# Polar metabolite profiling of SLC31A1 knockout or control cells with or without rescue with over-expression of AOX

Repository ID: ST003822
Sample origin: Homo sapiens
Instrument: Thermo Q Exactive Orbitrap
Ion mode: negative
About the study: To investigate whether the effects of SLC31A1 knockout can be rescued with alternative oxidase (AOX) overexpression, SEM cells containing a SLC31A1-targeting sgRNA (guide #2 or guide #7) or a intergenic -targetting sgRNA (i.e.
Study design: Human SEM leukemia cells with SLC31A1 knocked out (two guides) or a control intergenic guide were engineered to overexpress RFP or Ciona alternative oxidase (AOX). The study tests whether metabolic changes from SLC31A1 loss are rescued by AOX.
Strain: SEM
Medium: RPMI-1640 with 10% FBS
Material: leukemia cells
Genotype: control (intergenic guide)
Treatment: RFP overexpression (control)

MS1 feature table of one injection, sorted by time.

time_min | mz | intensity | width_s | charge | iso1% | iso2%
7.61 | 437.075 | 1.0e5 | 24 | - | - | -
7.61 | 170.010 | 8.8e4 | 14 | - | - | -
7.61 | 123.902 | 8.7e4 | 9 | - | - | -
7.61 | 97.029 | 7.7e4 | 6 | - | - | -
7.61 | 169.008 | 7.3e4 | 11 | - | - | -
7.63 | 349.059 | 1.1e5 | 30 | - | - | -
7.63 | 379.069 | 8.1e4 | 17 | - | - | -
7.63 | 131.035 | 1.6e6 | 11 | - | - | -
7.63 | 80.965 | 1.3e6 | 38 | - | - | -
7.63 | 145.014 | 1.3e6 | 29 | - | - | -
7.63 | 433.081 | 1.2e6 | 15 | - | - | -
7.63 | 276.041 | 4.0e5 | 18 | - | - | -
7.63 | 219.176 | 2.4e5 | 45 | - | - | -
7.63 | 331.049 | 1.9e5 | 38 | - | - | -
7.63 | 154.004 | 1.8e5 | 8 | - | - | -
7.63 | 93.035 | 1.6e5 | 35 | - | - | -
7.63 | 377.053 | 1.4e5 | 15 | - | - | -
7.63 | 380.065 | 1.4e5 | 8 | - | - | -
7.63 | 390.049 | 1.3e5 | 20 | - | - | -
7.63 | 571.077 | 1.3e5 | 12 | 1 | 33 | -
7.63 | 110.991 | 1.0e5 | 23 | - | - | -
7.63 | 295.886 | 9.7e4 | 11 | - | - | -
7.63 | 84.009 | 9.3e4 | 14 | - | - | -
7.63 | 381.031 | 8.2e4 | 8 | - | - | -
7.63 | 494.084 | 7.9e4 | 17 | - | - | -
7.65 | 378.050 | 3.4e5 | 12 | 1 | 20 | 49
7.65 | 432.084 | 2.3e5 | 16 | - | - | -
7.65 | 495.081 | 2.2e5 | 14 | 1 | 19 | -
7.65 | 445.100 | 1.5e5 | 26 | - | - | -
7.65 | 351.075 | 1.4e5 | 14 | - | - | -
7.66 | 362.042 | 4.8e5 | 17 | - | - | -
7.66 | 91.022 | 4.1e5 | 35 | - | - | -
7.66 | 163.017 | 1.7e5 | 8 | - | - | -
7.66 | 301.057 | 1.5e5 | 24 | - | - | -
7.66 | 130.051 | 1.3e5 | 32 | - | - | -
7.66 | 100.040 | 1.2e5 | 33 | - | - | -
7.66 | 139.005 | 7.2e4 | 9 | - | - | -
7.69 | 96.970 | 1.0e6 | 6 | - | - | -
7.69 | 71.014 | 4.0e5 | 6 | - | - | -
7.69 | 434.084 | 1.7e5 | 15 | - | - | -
7.71 | 475.054 | 8.0e4 | 12 | - | - | -
7.71 | 381.049 | 6.8e5 | 12 | 1 | 12 | -
7.71 | 477.070 | 2.9e5 | 12 | - | - | -
7.71 | 419.083 | 2.8e5 | 26 | 1 | 25 | 27
7.71 | 179.056 | 2.0e5 | 33 | - | - | -
7.71 | 95.980 | 2.0e5 | 39 | - | - | -
7.71 | 278.041 | 1.6e5 | 19 | - | - | -
7.71 | 100.988 | 1.4e5 | 11 | - | - | -
7.71 | 185.987 | 1.1e5 | 35 | - | - | -
7.71 | 175.014 | 9.5e4 | 15 | - | - | -
7.71 | 332.044 | 9.0e4 | 9 | - | - | -
7.71 | 465.070 | 8.5e4 | 15 | - | - | -
7.71 | 156.996 | 7.4e4 | 18 | - | - | -
7.73 | 419.086 | 1.8e5 | 30 | 1 | 39 | 42
7.74 | 191.056 | 7.6e5 | 11 | - | - | -
7.74 | 362.054 | 3.1e5 | 11 | 1 | 27 | -
7.74 | 441.090 | 2.0e5 | 27 | - | - | -
7.74 | 132.038 | 1.9e5 | 12 | - | - | -
7.74 | 173.046 | 1.6e5 | 12 | - | - | -
7.74 | 407.084 | 1.5e5 | 37 | - | - | -
7.74 | 449.075 | 1.4e5 | 17 | - | - | -
7.74 | 362.079 | 1.4e5 | 9 | - | - | -
7.74 | 345.028 | 1.2e5 | 15 | - | - | -
7.74 | 197.977 | 1.2e5 | 9 | - | - | -
7.74 | 128.983 | 9.3e4 | 17 | - | - | -
7.74 | 397.009 | 9.1e4 | 9 | - | - | -
7.74 | 161.046 | 8.6e4 | 8 | - | - | -
7.74 | 320.070 | 7.3e4 | 21 | - | - | -
7.74 | 388.090 | 7.2e4 | 9 | - | - | -
7.76 | 363.075 | 3.5e5 | 8 | 1 | 14 | 45
7.76 | 247.995 | 7.4e4 | 12 | - | - | -
7.76 | 391.089 | 7.3e5 | 27 | 1 | 24 | -
7.76 | 389.074 | 6.2e5 | 27 | 1 | 17 | 11
7.76 | 160.992 | 4.8e5 | 21 | - | - | -
7.76 | 213.982 | 4.2e5 | 53 | - | - | -
7.76 | 163.017 | 3.6e5 | 9 | - | - | -
7.76 | 223.046 | 3.5e5 | 12 | - | - | -
7.76 | 287.053 | 2.7e5 | 16 | 1 | 18 | -
7.76 | 364.041 | 2.5e5 | 17 | - | - | -
7.76 | 349.015 | 2.5e5 | 11 | - | - | -
7.76 | 373.063 | 2.1e5 | 24 | - | - | -
7.76 | 376.051 | 1.9e5 | 14 | - | - | -
7.76 | 87.045 | 1.6e5 | 17 | - | - | -
7.76 | 305.024 | 1.3e5 | 10 | - | - | -
7.76 | 361.058 | 1.0e5 | 17 | - | - | -
7.76 | 405.086 | 9.3e4 | 6 | - | - | -
7.76 | 234.062 | 8.6e4 | 12 | - | - | -
7.76 | 353.008 | 8.5e4 | 45 | - | - | -
7.76 | 448.079 | 7.6e4 | 17 | - | - | -
7.79 | 71.014 | 5.3e5 | 5 | - | - | -
7.79 | 295.068 | 2.5e5 | 17 | - | - | -
7.79 | 258.023 | 1.1e5 | 11 | - | - | -
7.79 | 244.023 | 9.6e4 | 12 | - | - | -
7.79 | 112.004 | 7.5e4 | 8 | - | - | -
7.81 | 339.058 | 7.3e4 | 15 | - | - | -
7.81 | 249.062 | 7.2e5 | 13 | 1 | 10 | -
7.81 | 117.019 | 6.1e5 | 70 | - | - | -
7.81 | 263.041 | 2.5e5 | 39 | - | - | -
7.81 | 283.067 | 2.4e5 | 16 | - | - | -
7.81 | 86.025 | 1.4e5 | 35 | - | - | -
7.81 | 202.044 | 1.1e5 | 17 | - | - | -
7.84 | 291.053 | 8.1e5 | 8 | 1 | 15 | -
7.84 | 366.073 | 5.8e5 | 8 | - | - | -
7.84 | 425.094 | 2.7e5 | 26 | 1 | 19 | -
7.84 | 267.072 | 2.5e5 | 12 | - | - | -
7.84 | 290.057 | 2.4e5 | 7 | - | - | -
7.84 | 111.020 | 2.2e5 | 23 | - | - | -
7.84 | 459.100 | 1.7e5 | 18 | - | - | -
7.84 | 266.999 | 1.6e5 | 16 | - | - | -
7.84 | 247.063 | 1.6e5 | 6 | - | - | -
7.84 | 333.084 | 1.5e5 | 29 | - | - | -
7.84 | 189.021 | 1.4e5 | 12 | - | - | -
7.84 | 395.065 | 1.2e5 | 17 | - | - | -
7.84 | 186.013 | 1.2e5 | 5 | - | - | -
7.84 | 313.034 | 1.0e5 | 9 | - | - | -
7.84 | 230.067 | 7.9e4 | 5 | - | - | -
7.84 | 266.002 | 7.3e4 | 5 | - | - | -
7.86 | 162.967 | 3.0e5 | 6 | - | - | -
7.86 | 199.805 | 2.2e5 | 6 | - | - | -
7.86 | 297.039 | 1.2e5 | 7 | - | - | -
7.86 | 397.063 | 1.2e5 | 11 | - | - | -
7.86 | 399.097 | 8.7e4 | 5 | - | - | -
7.86 | 231.032 | 7.7e4 | 6 | - | - | -
7.88 | 335.001 | 1.2e5 | 12 | - | - | -
7.88 | 335.086 | 1.1e5 | 9 | - | - | -
7.88 | 335.077 | 1.1e5 | 11 | - | - | -
7.88 | 335.011 | 7.9e4 | 12 | - | - | -
7.89 | 219.051 | 1.1e6 | 39 | - | - | -
7.89 | 337.048 | 8.3e5 | 9 | - | - | -
7.89 | 201.052 | 5.2e5 | 12 | - | - | -
7.89 | 167.021 | 2.4e5 | 8 | - | - | -
7.89 | 350.043 | 2.3e5 | 15 | - | - | -
7.89 | 144.002 | 2.2e5 | 12 | - | - | -
7.89 | 535.053 | 1.7e5 | 11 | 1 | 10 | -
7.89 | 447.077 | 1.5e5 | 23 | - | - | -
7.89 | 275.013 | 1.5e5 | 6 | - | - | -
7.89 | 160.025 | 1.5e5 | 57 | - | - | -
7.89 | 413.095 | 1.3e5 | 9 | - | - | -
7.89 | 395.045 | 1.3e5 | 6 | - | - | -
7.89 | 309.083 | 1.1e5 | 4 | - | - | -
7.89 | 405.088 | 9.5e4 | 4 | - | - | -
7.89 | 268.076 | 8.6e4 | 3 | - | - | -
7.91 | 369.014 | 1.5e6 | 9 | 1 | 14 | -
7.91 | 446.991 | 4.4e5 | 8 | 1 | 24 | -
7.91 | 71.014 | 9.9e5 | 7 | - | - | -
7.91 | 135.022 | 9.3e5 | 13 | - | - | -
7.91 | 515.035 | 5.9e5 | 6 | 1 | 30 | -
7.91 | 189.004 | 4.4e5 | 32 | - | - | -
7.91 | 371.030 | 3.8e5 | 7 | - | - | -
7.91 | 211.002 | 3.7e5 | 12 | - | - | -
7.91 | 124.988 | 3.3e5 | 24 | - | - | -
7.91 | 353.037 | 2.3e5 | 4 | - | - | -
7.91 | 407.085 | 1.8e5 | 32 | - | - | -
7.91 | 302.052 | 1.3e5 | 4 | - | - | -
7.91 | 325.998 | 1.2e5 | 4 | - | - | -
7.91 | 227.015 | 9.2e4 | 4 | - | - | -
7.93 | 336.062 | 1.6e6 | 6 | - | - | -
7.94 | 117.019 | 1.6e6 | 6 | - | - | -
7.94 | 185.009 | 1.3e6 | 20 | - | - | -
7.94 | 263.058 | 6.7e5 | 9 | 1 | 17 | -
7.94 | 323.009 | 5.0e5 | 6 | 1 | 7 | -
7.94 | 249.043 | 3.9e5 | 9 | - | - | -
7.94 | 369.086 | 3.8e5 | 7 | 1 | 6 | -
7.94 | 338.078 | 3.5e5 | 12 | - | - | -
7.94 | 220.984 | 2.8e5 | 3 | - | - | -
7.94 | 394.009 | 2.5e5 | 7 | - | - | -
7.94 | 357.069 | 2.1e5 | 7 | - | - | -
7.94 | 381.067 | 1.6e5 | 7 | - | - | -
7.94 | 321.064 | 1.5e5 | 4 | - | - | -
7.94 | 513.058 | 1.0e5 | 9 | - | - | -
7.96 | 341.019 | 1.3e6 | 10 | 1 | 10 | 7
7.96 | 487.040 | 4.8e5 | 7 | 1 | 28 | -
7.96 | 418.996 | 2.8e5 | 7 | - | - | -
7.96 | 459.045 | 2.8e5 | 9 | - | - | -
7.96 | 226.013 | 8.7e5 | 37 | - | - | -
7.96 | 133.014 | 5.9e5 | 35 | - | - | -
7.96 | 195.811 | 5.0e5 | 13 | - | - | -
7.96 | 281.058 | 4.2e5 | 5 | - | - | -
7.96 | 365.014 | 2.7e5 | 13 | - | - | -
7.96 | 295.013 | 2.5e5 | 6 | - | - | -
7.96 | 359.084 | 1.7e5 | 9 | - | - | -
7.96 | 383.085 | 1.6e5 | 3 | - | - | -
7.96 | 403.556 | 1.4e5 | 9 | - | - | -
7.96 | 247.027 | 1.4e5 | 6 | - | - | -
7.98 | 308.067 | 1.4e6 | 9 | - | - | -
7.98 | 316.992 | 9.1e5 | 12 | 1 | 18 | -
7.99 | 313.024 | 1.1e6 | 7 | 1 | 13 | -
7.99 | 321.046 | 9.4e5 | 15 | - | - | -
7.99 | 163.035 | 7.0e5 | 10 | - | - | -
7.99 | 192.989 | 3.4e5 | 6 | - | - | -
7.99 | 112.987 | 3.2e5 | 6 | - | - | -
7.99 | 343.035 | 3.2e5 | 7 | - | - | -
7.99 | 361.078 | 3.2e5 | 69 | - | - | -
7.99 | 351.056 | 3.1e5 | 9 | - | - | -
7.99 | 391.002 | 2.5e5 | 6 | - | - | -
7.99 | 495.080 | 1.9e5 | 6 | - | - | -
7.99 | 101.005 | 1.4e5 | 6 | - | - | -
7.99 | 353.074 | 1.3e5 | 4 | - | - | -
7.99 | 248.047 | 1.1e5 | 10 | - | - | -
8.01 | 189.041 | 6.8e5 | 9 | - | - | -
8.01 | 197.808 | 4.7e5 | 17 | - | - | -
8.01 | 127.999 | 4.2e5 | 57 | - | - | -
8.01 | 228.000 | 3.6e5 | 10 | - | - | -
8.01 | 228.010 | 3.3e5 | 21 | - | - | -
8.01 | 377.035 | 2.8e5 | 10 | - | - | -
8.01 | 335.061 | 2.2e5 | 12 | - | - | -
8.01 | 293.069 | 2.1e5 | 4 | - | - | -
8.01 | 289.057 | 1.8e5 | 4 | - | - | -
8.01 | 401.073 | 1.5e5 | 4 | - | - | -
8.01 | 229.997 | 1.3e5 | 4 | - | - | -
8.01 | 296.016 | 1.2e5 | 4 | - | - | -
8.01 | 237.125 | 1.2e5 | 4 | - | - | -
8.04 | 162.968 | 3.9e5 | 6 | - | - | -
8.04 | 351.094 | 2.5e5 | 9 | - | - | -
8.04 | 339.059 | 1.9e5 | 3 | - | - | -
8.04 | 244.023 | 1.5e5 | 4 | - | - | -
8.04 | 291.009 | 1.5e5 | 4 | - | - | -
8.04 | 318.987 | 1.5e5 | 4 | - | - | -
8.04 | 234.062 | 1.4e5 | 4 | - | - | -
8.04 | 325.042 | 1.3e5 | 4 | - | - | -
8.04 | 330.021 | 1.2e5 | 6 | - | - | -
8.06 | 291.084 | 1.6e5 | 6 | - | - | -
8.06 | 249.025 | 1.2e6 | 45 | - | - | -
8.06 | 149.046 | 6.0e5 | 10 | - | - | -
8.06 | 343.053 | 4.0e5 | 6 | - | - | -
8.06 | 217.036 | 3.9e5 | 6 | - | - | -
8.06 | 305.016 | 2.6e5 | 6 | - | - | -
8.06 | 417.067 | 2.0e5 | 4 | - | - | -
8.06 | 578.950 | 1.8e5 | 7 | 1 | 11 | -
8.06 | 223.046 | 1.8e5 | 4 | - | - | -
8.06 | 315.057 | 1.6e5 | 6 | - | - | -
8.06 | 237.062 | 1.5e5 | 7 | - | - | -
8.09 | 145.004 | 1.1e6 | 7 | - | - | -
8.09 | 135.038 | 9.2e5 | 10 | - | - | -
8.09 | 155.000 | 7.1e5 | 6 | - | - | -
8.09 | 158.994 | 4.4e5 | 7 | - | - | -
8.09 | 312.066 | 2.2e5 | 7 | - | - | -
8.09 | 497.023 | 1.9e5 | 4 | - | - | -
8.09 | 316.037 | 1.4e5 | 18 | - | - | -
8.09 | 227.016 | 1.4e5 | 4 | - | - | -
8.11 | 85.030 | 9.4e5 | 7 | - | - | -
8.11 | 216.994 | 5.2e5 | 9 | - | - | -
8.11 | 331.029 | 4.9e5 | 4 | 1 | 5 | -
8.11 | 288.041 | 3.4e5 | 17 | - | - | -
8.11 | 112.986 | 3.0e5 | 27 | - | - | -
8.11 | 244.023 | 2.7e5 | 4 | - | - | -
8.11 | 366.057 | 2.7e5 | 4 | - | - | -
8.11 | 248.974 | 2.7e5 | 4 | - | - | -
8.11 | 322.049 | 2.1e5 | 10 | - | - | -
8.14 | 214.997 | 1.6e6 | 9 | - | - | -
8.14 | 196.986 | 4.4e5 | 7 | - | - | -
8.14 | 178.975 | 4.2e5 | 6 | - | - | -
8.14 | 214.013 | 4.1e5 | 9 | - | - | -
8.14 | 202.973 | 3.8e5 | 12 | - | - | -
8.14 | 152.996 | 3.4e5 | 18 | - | - | -
8.14 | 86.001 | 3.2e5 | 14 | - | - | -
8.14 | 339.046 | 2.6e5 | 4 | - | - | -
8.14 | 313.018 | 2.6e5 | 9 | - | - | -
8.14 | 233.031 | 2.3e5 | 4 | - | - | -
8.14 | 88.012 | 2.3e5 | 20 | - | - | -
8.14 | 237.125 | 2.2e5 | 4 | - | - | -
8.14 | 315.034 | 2.2e5 | 14 | - | - | -
8.14 | 285.038 | 1.5e5 | 4 | - | - | -
8.16 | 383.048 | 1.7e6 | 9 | 1 | 24 | 3
8.16 | 405.030 | 1.3e5 | 11 | - | - | -
8.16 | 395.064 | 9.0e4 | 9 | - | - | -
8.16 | 145.024 | 1.6e6 | 9 | - | - | -
8.16 | 391.033 | 1.4e6 | 6 | 1 | 9 | -
8.16 | 289.038 | 1.3e6 | 18 | 1 | 6 | -
8.16 | 365.054 | 8.6e5 | 9 | - | - | -
8.16 | 210.983 | 7.7e5 | 57 | - | - | -
8.16 | 155.000 | 7.5e5 | 5 | - | - | -
8.16 | 362.042 | 7.1e5 | 11 | - | - | -
8.16 | 317.033 | 6.2e5 | 18 | 1 | 30 | -
8.16 | 345.028 | 4.1e5 | 9 | 1 | 6 | -
8.16 | 390.037 | 3.9e5 | 6 | - | - | -
8.16 | 364.058 | 3.8e5 | 5 | - | - | -
8.16 | 228.010 | 3.0e5 | 8 | - | - | -
8.16 | 88.040 | 2.2e5 | 12 | - | - | -
8.16 | 379.070 | 2.2e5 | 5 | - | - | -
8.16 | 321.083 | 2.2e5 | 6 | 1 | 11 | -
8.16 | 299.022 | 2.1e5 | 11 | - | - | -
8.16 | 387.057 | 1.9e5 | 5 | - | - | -
8.16 | 332.072 | 1.7e5 | 5 | - | - | -
8.16 | 308.981 | 1.6e5 | 6 | - | - | -
8.16 | 352.016 | 1.5e5 | 5 | - | - | -
8.16 | 393.068 | 1.4e5 | 12 | - | - | -
8.16 | 406.071 | 1.4e5 | 5 | - | - | -
8.19 | 338.045 | 8.7e5 | 9 | - | - | -
8.19 | 235.046 | 8.0e5 | 42 | - | - | -
8.19 | 140.983 | 7.9e5 | 14 | - | - | -
8.19 | 148.994 | 4.8e5 | 9 | - | - | -
8.19 | 133.014 | 3.9e5 | 36 | - | - | -
8.19 | 293.041 | 3.4e5 | 12 | - | - | -
8.19 | 371.047 | 3.1e5 | 8 | - | - | -
8.19 | 563.950 | 2.7e5 | 9 | 1 | 10 | -
8.19 | 296.015 | 1.7e5 | 5 | - | - | -
8.19 | 390.076 | 1.4e5 | 5 | - | - | -
8.19 | 487.095 | 1.4e5 | 6 | - | - | -
8.19 | 379.033 | 1.3e5 | 11 | - | - | -
8.19 | 469.030 | 1.2e5 | 6 | - | - | -
8.19 | 259.985 | 1.2e5 | 8 | - | - | -
8.21 | 228.000 | 2.2e5 | 9 | - | - | -
8.21 | 226.018 | 2.2e5 | 34 | - | - | -
8.21 | 199.025 | 2.2e5 | 6 | - | - | -
8.21 | 515.090 | 1.9e5 | 17 | 1 | 14 | -
8.21 | 365.074 | 1.6e5 | 8 | - | - | -
8.21 | 358.016 | 1.5e5 | 11 | - | - | -
8.21 | 234.062 | 1.5e5 | 5 | - | - | -
8.21 | 298.026 | 1.3e5 | 5 | - | - | -
8.21 | 246.047 | 1.0e5 | 5 | - | - | -
8.24 | 373.079 | 7.7e5 | 23 | 1 | 26 | -
8.24 | 253.057 | 4.1e5 | 12 | 1 | 4 | -
8.24 | 233.031 | 3.2e5 | 6 | - | - | -
8.24 | 285.026 | 2.9e5 | 27 | - | - | -
8.24 | 149.046 | 2.9e5 | 12 | - | - | -
8.24 | 158.994 | 2.7e5 | 6 | - | - | -
8.24 | 351.038 | 2.1e5 | 17 | - | - | -
8.24 | 197.808 | 2.0e5 | 6 | - | - | -
8.24 | 283.046 | 2.0e5 | 5 | - | - | -
8.24 | 427.071 | 1.2e5 | 5 | - | - | -
8.24 | 238.978 | 1.1e5 | 5 | - | - | -
8.24 | 291.009 | 1.0e5 | 3 | - | - | -
8.24 | 320.064 | 9.8e4 | 5 | - | - | -
8.24 | 230.986 | 9.1e4 | 5 | - | - | -
8.24 | 263.078 | 8.6e4 | 5 | - | - | -
8.26 | 305.052 | 9.5e5 | 14 | - | - | -
8.26 | 201.041 | 7.7e5 | 31 | - | - | -
8.26 | 174.041 | 5.9e5 | 27 | - | - | -
8.26 | 162.013 | 2.0e5 | 8 | - | - | -
8.26 | 381.049 | 1.4e5 | 12 | - | - | -
8.26 | 477.070 | 1.3e5 | 8 | - | - | -
8.26 | 264.073 | 1.1e5 | 5 | - | - | -
8.26 | 664.121 | 9.0e4 | 12 | - | - | -
8.26 | 366.077 | 8.8e4 | 8 | - | - | -
8.26 | 561.970 | 8.7e4 | 9 | - | - | -
8.26 | 303.050 | 8.5e4 | 8 | - | - | -
8.26 | 607.940 | 8.3e4 | 17 | - | - | -
8.29 | 139.985 | 4.2e5 | 17 | - | - | -
8.29 | 323.044 | 3.3e5 | 23 | - | - | -
8.29 | 155.035 | 2.7e5 | 26 | - | - | -
8.29 | 375.999 | 1.5e5 | 18 | - | - | -
8.29 | 222.992 | 1.4e5 | 5 | - | - | -
8.29 | 193.024 | 1.3e5 | 6 | - | - | -
8.29 | 134.046 | 1.3e5 | 6 | - | - | -
8.29 | 361.042 | 1.1e5 | 12 | - | - | -
8.29 | 359.024 | 1.0e5 | 5 | - | - | -
8.29 | 459.100 | 9.7e4 | 9 | - | - | -
8.29 | 421.080 | 7.7e4 | 5 | - | - | -
8.29 | 229.959 | 7.7e4 | 5 | - | - | -
8.29 | 287.058 | 7.6e4 | 5 | - | - | -
8.29 | 397.100 | 7.4e4 | 5 | - | - | -
8.31 | 206.031 | 3.7e5 | 31 | - | - | -
8.31 | 163.018 | 2.8e5 | 11 | - | - | -
8.31 | 341.019 | 2.1e5 | 5 | - | - | -
8.31 | 209.990 | 1.7e5 | 6 | - | - | -
8.31 | 291.053 | 1.6e5 | 4 | - | - | -
8.31 | 249.042 | 1.4e5 | 8 | - | - | -
8.31 | 323.079 | 1.4e5 | 20 | - | - | -
8.31 | 250.029 | 1.3e5 | 20 | - | - | -
8.31 | 417.067 | 1.2e5 | 9 | - | - | -
8.31 | 238.065 | 1.1e5 | 6 | - | - | -
8.31 | 461.075 | 9.6e4 | 3 | - | - | -
8.31 | 233.155 | 9.1e4 | 5 | - | - | -
8.31 | 264.161 | 8.7e4 | 8 | - | - | -
8.31 | 356.056 | 8.4e4 | 5 | - | - | -
8.31 | 320.966 | 8.0e4 | 5 | - | - | -
8.31 | 333.028 | 7.9e4 | 5 | - | - | -
8.31 | 403.091 | 7.2e4 | 5 | - | - | -
8.34 | 169.014 | 1.2e6 | 15 | - | - | -
8.34 | 125.024 | 4.3e5 | 25 | - | - | -
8.34 | 134.989 | 3.1e5 | 14 | - | - | -
8.34 | 179.020 | 2.5e5 | 17 | - | - | -
8.34 | 193.008 | 2.1e5 | 20 | - | - | -
8.34 | 120.999 | 1.9e5 | 24 | - | - | -
8.34 | 350.042 | 1.3e5 | 5 | - | - | -
8.34 | 138.986 | 1.3e5 | 6 | - | - | -
8.34 | 418.996 | 1.2e5 | 5 | - | - | -
8.34 | 162.970 | 1.2e5 | 6 | - | - | -
8.34 | 467.084 | 1.1e5 | 5 | - | - | -
8.34 | 495.080 | 1.0e5 | 6 | - | - | -
8.34 | 375.076 | 1.0e5 | 6 | - | - | -
8.34 | 220.984 | 9.5e4 | 5 | - | - | -
8.34 | 409.044 | 8.9e4 | 5 | - | - | -
8.34 | 244.986 | 8.1e4 | 5 | - | - | -
8.34 | 407.064 | 7.4e4 | 9 | - | - | -
8.36 | 151.004 | 6.0e5 | 15 | - | - | -
8.36 | 145.027 | 2.1e5 | 8 | - | - | -
8.36 | 351.075 | 1.6e5 | 6 | - | - | -
8.36 | 367.089 | 1.3e5 | 18 | - | - | -
8.36 | 322.981 | 1.2e5 | 5 | - | - | -
8.36 | 118.030 | 1.2e5 | 8 | - | - | -
8.36 | 277.145 | 1.1e5 | 5 | - | - | -
8.36 | 250.065 | 8.9e4 | 5 | - | - | -
8.36 | 323.009 | 7.2e4 | 5 | - | - | -
8.39 | 155.001 | 1.2e6 | 39 | - | - | -
8.39 | 237.062 | 1.1e6 | 25 | - | - | -
8.39 | 135.025 | 5.7e5 | 9 | - | - | -
8.39 | 327.058 | 3.8e5 | 12 | 1 | 23 | -
8.39 | 215.033 | 3.5e5 | 30 | - | - | -
